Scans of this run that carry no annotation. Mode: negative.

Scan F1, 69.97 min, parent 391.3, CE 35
255.6,0.02 / 291.1,0.03 / 295.1,0.02 / 299.1,0.02 / 327.6,0.03 / 329.4,0.02 / 334.9,0.03 / 337.3,0.11 / 341.5,0.03 / 345.2,1.00 / 347.1,0.04 / 348.1,0.03 / 349.0,0.04 / 355.0,0.04 / 363.8,0.02 / 368.7,0.06 / 371.0,0.03 / 373.3,0.22

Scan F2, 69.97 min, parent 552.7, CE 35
203.9,0.31 / 219.8,0.06 / 220.8,0.06 / 221.8,0.83 / 397.3,0.04 / 454.2,0.04 / 456.3,1.00 / 457.3,0.13 / 480.7,0.03 / 485.0,0.05 / 491.0,0.04 / 493.3,0.03 / 495.1,0.02 / 506.3,0.06 / 508.0,0.07 / 509.0,0.02 / 511.3,0.02 / 514.3,0.20 / 516.3,0.19 / 534.5,0.05 / 535.5,0.04 / 538.0,0.04 / 544.5,0.08 / 545.5,0.04

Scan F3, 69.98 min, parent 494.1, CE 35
432.0,0.03 / 446.7,0.04 / 448.0,0.10 / 451.0,0.03 / 455.4,0.32 / 456.2,1.00 / 457.2,0.56 / 458.2,0.79 / 465.5,0.04 / 475.6,0.18 / 476.5,0.07 / 485.4,0.03

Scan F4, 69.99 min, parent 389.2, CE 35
159.1,0.04 / 185.2,0.02 / 198.9,0.03 / 205.4,0.07 / 215.4,0.03 / 217.2,0.05 / 218.9,0.11 / 224.8,0.06 / 227.2,0.06 / 238.1,0.03 / 245.1,0.03 / 261.3,0.06 / 273.4,0.03 / 275.2,0.10 / 281.1,0.04 / 287.3,0.04 / 289.4,0.17 / 292.7,0.10 / 297.2,0.04 / 301.5,0.05 / 303.4,0.03 / 304.8,0.11 / 321.1,0.05 / 327.1,0.08 / 331.2,0.02 / 343.2,0.65 / 345.2,0.10 / 349.5,0.03 / 352.3,0.04 / 353.3,0.16 / 354.3,0.03 / 357.4,0.03 / 370.7,0.08 / 371.3,1.00 / 372.6,0.21 / 373.5,0.03

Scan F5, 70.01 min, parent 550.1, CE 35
201.8,0.20 / 219.9,0.62 / 286.2,0.03 / 454.3,1.00 / 460.0,0.03 / 491.4,0.03 / 504.6,0.02 / 506.4,0.02 / 512.0,0.03 / 514.2,0.53 / 532.0,0.07 / 532.8,0.04

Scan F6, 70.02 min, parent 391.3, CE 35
273.6,0.03 / 275.1,0.02 / 304.3,0.02 / 311.5,0.03 / 315.0,0.02 / 327.4,0.14 / 337.4,0.06 / 345.2,1.00 / 347.4,0.07 / 349.5,0.04 / 355.2,0.06 / 373.2,0.22 / 375.5,0.03

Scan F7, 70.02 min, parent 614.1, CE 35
300.2,0.05 / 325.1,0.12 / 363.9,0.16 / 399.4,0.13 / 400.5,0.12 / 432.6,0.21 / 437.4,0.16 / 445.1,0.08 / 456.5,0.06 / 464.4,0.30 / 522.8,0.13 / 523.9,0.30 / 540.5,0.16 / 553.3,0.13 / 568.3,0.82 / 569.8,0.23 / 570.9,0.25 / 578.3,0.19 / 584.3,0.11 / 585.6,0.68 / 593.5,0.21 / 594.2,0.57 / 595.5,1.00 / 596.5,0.75 / 599.0,0.08 / 602.9,0.07

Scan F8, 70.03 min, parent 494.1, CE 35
202.9,0.03 / 320.1,0.02 / 420.0,0.02 / 435.5,0.02 / 447.4,0.13 / 448.2,0.05 / 451.0,0.03 / 452.2,0.02 / 455.3,0.18 / 456.3,1.00 / 457.5,0.33 / 458.3,0.69 / 475.8,0.08 / 477.3,0.03

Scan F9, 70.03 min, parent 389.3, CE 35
129.1,0.04 / 135.2,0.03 / 143.0,0.04 / 162.8,0.02 / 187.1,0.04 / 199.5,0.02 / 218.9,0.06 / 233.4,0.03 / 237.0,0.03 / 243.4,0.03 / 258.9,0.02 / 261.2,0.07 / 273.2,0.03 / 275.4,0.12 / 285.2,0.02 / 286.9,0.04 / 289.4,0.05 / 305.2,0.03 / 322.7,0.03 / 325.4,0.13 / 327.3,0.05 / 329.3,0.03 / 331.0,0.02 / 339.2,0.02 / 343.2,0.56 / 345.1,0.06 / 353.4,0.15 / 355.2,0.02 / 357.4,0.05 / 360.7,0.04 / 370.7,0.04 / 371.3,1.00 / 372.2,0.10 / 373.3,0.08 / 374.1,0.04 / 385.3,0.03

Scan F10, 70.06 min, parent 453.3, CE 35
200.8,0.08 / 303.0,0.02 / 407.4,1.00 / 435.1,0.07

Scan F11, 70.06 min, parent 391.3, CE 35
143.2,0.03 / 165.2,0.03 / 184.9,0.02 / 221.0,0.02 / 223.3,0.03 / 257.8,0.03 / 263.1,0.02 / 276.2,0.04 / 291.1,0.04 / 299.0,0.03 / 305.2,0.02 / 311.3,0.06 / 318.3,0.04 / 322.7,0.09 / 327.3,0.47 / 331.2,0.04 / 341.2,0.04 / 344.1,0.04 / 345.3,1.00 / 345.9,0.03 / 346.9,0.05 / 354.8,0.08 / 359.3,0.03 / 360.1,0.03 / 363.3,0.06 / 370.9,0.05 / 373.2,0.59

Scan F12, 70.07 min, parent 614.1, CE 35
245.1,0.15 / 382.0,0.11 / 442.1,0.07 / 469.6,0.05 / 500.5,0.16 / 501.9,0.08 / 516.3,0.05 / 517.4,0.09 / 525.8,0.40 / 533.5,0.14 / 545.4,0.22 / 557.9,0.13 / 568.2,1.00 / 570.7,0.79 / 576.3,0.13 / 578.4,0.15 / 583.7,0.19 / 586.6,0.23 / 590.1,0.14 / 595.7,0.82 / 596.5,0.95 / 599.2,0.22 / 607.5,0.62

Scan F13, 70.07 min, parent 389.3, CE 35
185.2,0.02 / 191.4,0.02 / 217.1,0.02 / 227.1,0.06 / 233.1,0.09 / 243.2,0.03 / 265.2,0.03 / 275.1,0.08 / 289.3,0.06 / 295.3,0.03 / 299.3,0.06 / 301.5,0.03 / 303.2,0.11 / 309.5,0.03 / 321.0,0.06 / 325.5,0.08 / 327.3,0.05 / 331.2,0.02 / 343.2,0.46 / 345.2,0.09 / 353.4,0.07 / 369.3,0.04 / 371.3,1.00 / 372.3,0.26 / 373.5,0.17 / 380.1,0.05

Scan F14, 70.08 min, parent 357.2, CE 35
170.9,0.02 / 173.2,0.03 / 215.0,0.03 / 215.9,0.02 / 229.2,0.04 / 243.2,0.03 / 252.9,0.05 / 255.2,0.03 / 271.2,0.03 / 285.2,0.03 / 288.9,0.03 / 295.1,0.02 / 301.1,0.03 / 311.2,0.17 / 313.1,0.11 / 321.3,0.03 / 323.3,0.05 / 339.3,1.00 / 341.3,0.08

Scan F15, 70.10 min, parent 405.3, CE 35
292.9,0.03 / 310.9,0.57 / 312.0,0.04 / 325.4,0.04 / 327.2,0.04 / 329.3,0.06 / 339.6,0.02 / 343.3,0.35 / 347.1,0.02 / 361.3,0.54 / 362.9,0.02 / 389.3,1.00

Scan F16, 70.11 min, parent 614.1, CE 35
315.4,0.10 / 335.0,0.09 / 360.2,0.05 / 370.2,0.10 / 402.8,0.08 / 456.8,0.10 / 482.9,0.06 / 494.4,0.18 / 517.9,0.04 / 526.5,0.06 / 551.3,0.09 / 567.7,1.00 / 569.2,0.15 / 570.2,0.18 / 577.6,0.35 / 581.1,0.13 / 588.8,0.13 / 595.6,0.18 / 596.7,0.26 / 597.4,0.05 / 608.8,0.04 / 610.6,0.10

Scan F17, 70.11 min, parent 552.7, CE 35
203.8,0.08 / 219.9,0.14 / 221.9,0.49 / 223.0,0.06 / 253.1,0.02 / 273.0,0.03 / 393.3,0.03 / 454.2,0.03 / 456.3,1.00 / 457.4,0.11 / 462.2,0.04 / 473.4,0.03 / 484.7,0.10 / 489.5,0.03 / 506.6,0.10 / 508.3,0.02 / 514.3,0.05 / 516.1,0.09 / 533.9,0.03 / 534.6,0.06 / 535.3,0.05

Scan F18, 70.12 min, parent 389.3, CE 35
157.0,0.03 / 185.0,0.06 / 201.0,0.07 / 205.0,0.05 / 219.1,0.05 / 227.1,0.06 / 233.3,0.08 / 243.0,0.04 / 245.4,0.04 / 247.2,0.06 / 261.2,0.09 / 275.2,0.12 / 280.9,0.06 / 289.0,0.10 / 292.8,0.11 / 297.4,0.04 / 299.2,0.02 / 303.3,0.10 / 304.1,0.02 / 309.8,0.06 / 315.3,0.02 / 320.9,0.07 / 325.4,0.10 / 332.2,0.04 / 339.4,0.04 / 343.3,0.41 / 345.2,0.11 / 346.4,0.06 / 353.3,0.07 / 357.2,0.07 / 358.8,0.02 / 371.2,1.00 / 372.0,0.33 / 373.5,0.10

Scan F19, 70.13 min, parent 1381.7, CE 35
1363.3,1.00

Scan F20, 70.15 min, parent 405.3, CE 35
278.8,0.02 / 292.9,0.05 / 293.8,0.02 / 310.9,0.47 / 311.8,0.11 / 327.4,0.03 / 329.4,0.13 / 340.0,0.02 / 343.4,0.25 / 361.3,0.33 / 389.3,1.00

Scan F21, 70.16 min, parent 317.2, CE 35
270.8,0.02 / 273.1,0.03 / 299.2,1.00 / 301.4,0.04

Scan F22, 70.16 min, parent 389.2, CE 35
171.3,0.03 / 187.0,0.02 / 199.2,0.05 / 217.1,0.02 / 219.2,0.03 / 241.2,0.02 / 243.3,0.02 / 246.6,0.02 / 247.2,0.03 / 257.1,0.07 / 259.1,0.05 / 261.2,0.05 / 273.2,0.04 / 275.2,0.05 / 283.0,0.04 / 289.4,0.11 / 293.0,0.08 / 295.5,0.03 / 321.2,0.03 / 325.3,0.03 / 327.4,0.03 / 331.1,0.05 / 340.8,0.07 / 343.2,0.65 / 343.9,0.03 / 344.9,0.02 / 346.1,0.09 / 347.3,0.05 / 353.4,0.21 / 354.3,0.04 / 358.7,0.03 / 361.0,0.13 / 371.3,1.00 / 372.1,0.13 / 373.3,0.06

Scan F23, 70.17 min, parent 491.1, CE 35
445.0,0.19 / 446.2,0.03 / 452.2,0.04 / 454.2,1.00 / 455.3,0.54 / 456.4,0.03 / 472.5,0.03 / 473.2,0.03

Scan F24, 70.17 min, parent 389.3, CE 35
129.2,0.03 / 171.0,0.03 / 187.2,0.02 / 201.3,0.02 / 215.4,0.02 / 243.2,0.05 / 259.3,0.03 / 271.2,0.02 / 275.3,0.02 / 289.2,0.07 / 297.2,0.05 / 301.2,0.07 / 303.3,0.02 / 315.3,0.03 / 321.0,0.03 / 325.4,0.06 / 327.2,0.03 / 329.5,0.03 / 343.3,0.49 / 345.2,0.08 / 346.3,0.03 / 353.5,0.09 / 359.6,0.03 / 361.3,0.03 / 365.6,0.02 / 371.3,1.00 / 372.4,0.06 / 373.3,0.03 / 375.1,0.06

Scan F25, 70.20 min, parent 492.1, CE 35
445.5,0.05 / 446.4,0.05 / 454.2,0.34 / 455.3,0.32 / 456.3,1.00

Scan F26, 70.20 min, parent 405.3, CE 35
292.9,0.09 / 309.3,0.02 / 310.9,0.54 / 312.1,0.08 / 325.3,0.04 / 327.4,0.03 / 329.4,0.06 / 335.1,0.02 / 339.6,0.03 / 343.3,0.63 / 343.9,0.03 / 348.2,0.03 / 360.8,0.12 / 361.4,0.64 / 363.3,0.05 / 364.0,0.04 / 369.9,0.03 / 371.3,0.09 / 372.2,0.02 / 388.4,0.04 / 389.3,1.00 / 390.0,0.11 / 398.2,0.04

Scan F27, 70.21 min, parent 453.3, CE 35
200.9,0.05 / 407.4,1.00 / 408.8,0.02 / 434.9,0.04

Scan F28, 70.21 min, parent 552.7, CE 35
202.0,0.05 / 203.8,0.20 / 219.8,0.05 / 221.9,0.79 / 222.9,0.03 / 278.9,0.03 / 385.0,0.04 / 454.4,0.12 / 456.2,1.00 / 457.2,0.05 / 471.2,0.04 / 498.2,0.02 / 506.6,0.12 / 507.4,0.03 / 508.1,0.06 / 514.1,0.12 / 515.7,0.11 / 516.5,0.06 / 534.2,0.08 / 536.0,0.03 / 544.9,0.04

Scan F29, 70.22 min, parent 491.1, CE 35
445.3,0.10 / 452.3,0.03 / 454.2,1.00 / 455.3,0.47 / 472.9,0.04

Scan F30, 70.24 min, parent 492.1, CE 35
445.4,0.09 / 446.3,0.07 / 454.2,0.59 / 455.4,0.44 / 456.3,1.00 / 474.1,0.04

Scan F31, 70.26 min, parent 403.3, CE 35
149.0,0.03 / 239.3,0.03 / 254.9,0.03 / 261.3,0.06 / 289.2,0.04 / 306.9,0.08 / 317.3,0.05 / 331.3,0.03 / 338.2,0.03 / 339.3,1.00 / 343.1,0.02 / 353.6,0.05 / 356.5,0.18 / 357.2,1.00 / 358.0,0.02 / 359.1,0.12 / 369.6,0.05 / 385.2,0.29 / 387.3,0.07 / 389.2,0.04 / 397.0,0.03

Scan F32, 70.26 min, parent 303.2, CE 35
285.3,1.00 / 287.3,0.02

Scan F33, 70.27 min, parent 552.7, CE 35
203.8,0.49 / 219.9,0.03 / 221.8,1.00 / 222.8,0.17 / 247.2,0.03 / 257.0,0.03 / 381.3,0.08 / 415.5,0.02 / 417.0,0.24 / 420.2,0.03 / 454.4,0.18 / 456.1,0.95 / 457.2,0.40 / 460.5,0.03 / 461.9,0.08 / 479.3,0.06 / 484.1,0.13 / 489.1,0.03 / 495.8,0.23 / 499.6,0.03 / 506.7,0.20 / 511.2,0.06 / 513.8,0.06 / 514.5,0.05 / 516.1,0.29 / 517.1,0.20 / 531.0,0.08 / 534.6,0.22 / 535.4,0.14 / 552.9,0.05

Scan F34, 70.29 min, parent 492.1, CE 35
445.5,0.06 / 446.3,0.03 / 454.2,0.39 / 455.3,0.31 / 456.3,1.00 / 473.7,0.03

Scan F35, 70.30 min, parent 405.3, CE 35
341.4,0.17 / 359.3,1.00 / 369.4,0.03 / 387.3,0.06

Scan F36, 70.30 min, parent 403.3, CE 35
241.3,0.04 / 311.0,0.03 / 325.5,0.02 / 339.4,0.57 / 341.3,0.02 / 353.2,0.02 / 357.2,1.00 / 359.1,0.09 / 367.1,0.06 / 374.9,0.03 / 383.1,0.03 / 384.6,0.08 / 385.2,0.20 / 387.4,0.04

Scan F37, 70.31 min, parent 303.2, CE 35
285.3,1.00 / 287.3,0.03

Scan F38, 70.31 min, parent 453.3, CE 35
200.8,0.06 / 393.1,0.03 / 396.4,0.03 / 407.4,1.00 / 408.8,0.04 / 430.5,0.02 / 431.2,0.03 / 434.9,0.09

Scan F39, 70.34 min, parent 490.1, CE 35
444.3,0.02 / 452.3,0.03 / 454.2,1.00

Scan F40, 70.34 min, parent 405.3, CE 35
311.4,0.02 / 341.4,0.30 / 359.2,1.00 / 361.2,0.02 / 369.2,0.05 / 387.3,0.06

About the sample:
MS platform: LTQ-FT (Thermo Fisher Scientific)
Run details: a blank or control run
Title: LC-MS analysis of parsley
Accession: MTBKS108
